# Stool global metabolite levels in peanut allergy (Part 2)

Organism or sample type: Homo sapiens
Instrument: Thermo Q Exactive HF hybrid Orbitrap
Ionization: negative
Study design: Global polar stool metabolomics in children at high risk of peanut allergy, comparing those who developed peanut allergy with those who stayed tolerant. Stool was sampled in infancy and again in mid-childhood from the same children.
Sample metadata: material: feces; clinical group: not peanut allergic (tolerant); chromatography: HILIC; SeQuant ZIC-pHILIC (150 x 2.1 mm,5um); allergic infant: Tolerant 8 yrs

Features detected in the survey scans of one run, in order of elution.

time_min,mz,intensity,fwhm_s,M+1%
3.77,132.0446,1.6e6,14,5
3.77,197.9682,4.0e5,16,-
3.82,112.9622,6.4e5,7,-
3.82,236.0561,3.7e5,47,15
3.84,121.0285,3.3e6,11,2
3.84,132.0739,1.1e6,28,4
3.84,166.0584,9.3e5,22,-
3.86,150.0010,4.0e6,14,4
3.86,172.1098,8.3e5,26,16
3.93,101.0777,5.6e5,5,-
3.95,165.9784,1.2e6,13,5
3.98,269.0665,7.6e5,24,11
4.00,101.0781,5.0e5,16,-
4.09,101.0417,7.2e5,5,-
4.09,115.0391,7.0e5,24,-
4.09,99.0442,3.7e5,23,-
4.11,89.0233,1.8e6,80,-
4.15,101.0782,9.1e5,19,-
4.15,154.0867,5.0e5,25,-
4.19,101.0775,4.9e5,11,-
4.21,397.0039,3.6e5,28,-
4.23,188.0018,2.4e6,14,3
4.26,91.0542,3.6e6,36,4
4.28,101.0597,6.7e7,45,6
4.28,135.0442,5.0e6,36,-
4.28,215.1397,1.7e6,51,7
4.28,190.0538,7.0e5,42,-
4.28,395.0070,3.7e5,28,-
4.36,101.0417,7.8e5,10,-
4.49,101.0780,7.4e5,13,-
4.51,101.0784,5.9e5,13,-
4.51,158.0816,4.3e5,64,-
4.51,138.0189,3.5e5,24,-
4.53,149.0269,7.1e6,34,-
4.53,121.0286,8.5e5,30,-
4.53,101.0417,6.0e5,8,-
4.53,227.1396,4.4e5,110,-
4.57,112.9846,7.3e6,5,-
4.57,235.1171,6.4e5,6,26
4.57,391.2849,5.6e5,5,18
4.68,241.0828,1.5e6,25,7
4.72,101.0413,3.7e5,10,-
4.79,117.0547,1.4e7,33,3
4.79,198.0769,1.8e6,41,-
4.81,188.0712,1.6e6,23,-
4.90,217.0364,8.1e5,21,-
4.90,87.0290,5.9e5,11,-
4.92,119.0163,1.3e6,25,3
4.92,87.0585,7.8e5,4,-
4.92,85.0284,7.5e5,11,-
4.92,131.0341,5.6e5,23,-
4.94,126.0381,1.8e6,16,6
4.94,125.0600,5.9e5,11,-
4.99,218.0289,3.9e5,19,16
5.02,125.0346,4.8e7,20,-
5.02,216.0333,1.7e7,21,-
5.02,195.0657,4.3e6,31,-
5.02,85.0285,7.4e5,6,-
5.06,87.0296,2.0e6,6,-
5.08,125.0087,3.9e5,9,-
5.08,125.0593,3.7e5,18,-
5.10,87.0293,2.8e6,9,-
5.10,87.0590,2.6e6,16,-
5.16,87.0587,3.1e6,5,5
5.16,144.0658,5.1e5,47,-
5.18,229.1441,1.0e6,47,-
5.18,85.0285,4.6e5,8,-
5.18,269.0666,3.6e5,44,-
5.21,201.1239,1.2e6,44,-
5.21,165.0160,6.4e5,5,-
5.21,253.1304,3.8e5,26,19
5.23,165.0922,5.0e5,7,-
5.26,87.0440,2.2e8,28,5
5.26,121.0648,6.8e5,16,14
5.26,193.0500,4.7e5,28,-
5.28,87.0590,2.8e6,7,-
5.30,147.0654,8.2e6,22,4
5.30,231.1347,2.8e6,40,-
5.30,121.0650,8.7e5,15,11
5.30,112.9847,5.2e5,14,-
5.30,224.0558,3.6e5,22,-
5.30,157.0612,3.5e5,15,-
5.32,165.0550,7.7e7,27,9
5.32,87.0294,3.2e6,12,5
5.32,119.0494,4.2e5,18,-
5.38,87.0586,2.7e6,9,-
5.38,87.0297,1.7e6,13,-
5.40,165.0933,8.1e5,26,8
5.40,123.0272,4.6e5,12,-
5.43,184.0609,3.9e6,31,4
5.43,172.1097,1.1e6,18,-
5.43,345.2280,4.9e5,22,23
5.48,122.0237,1.8e7,25,3
5.50,87.0590,8.1e5,10,-
5.53,227.0670,8.2e5,20,-
5.53,112.9847,5.7e5,82,-
5.55,190.0505,2.2e7,25,9
5.55,238.0718,8.8e5,21,-
5.55,173.0450,5.9e5,33,-
5.55,197.0675,5.3e5,20,8
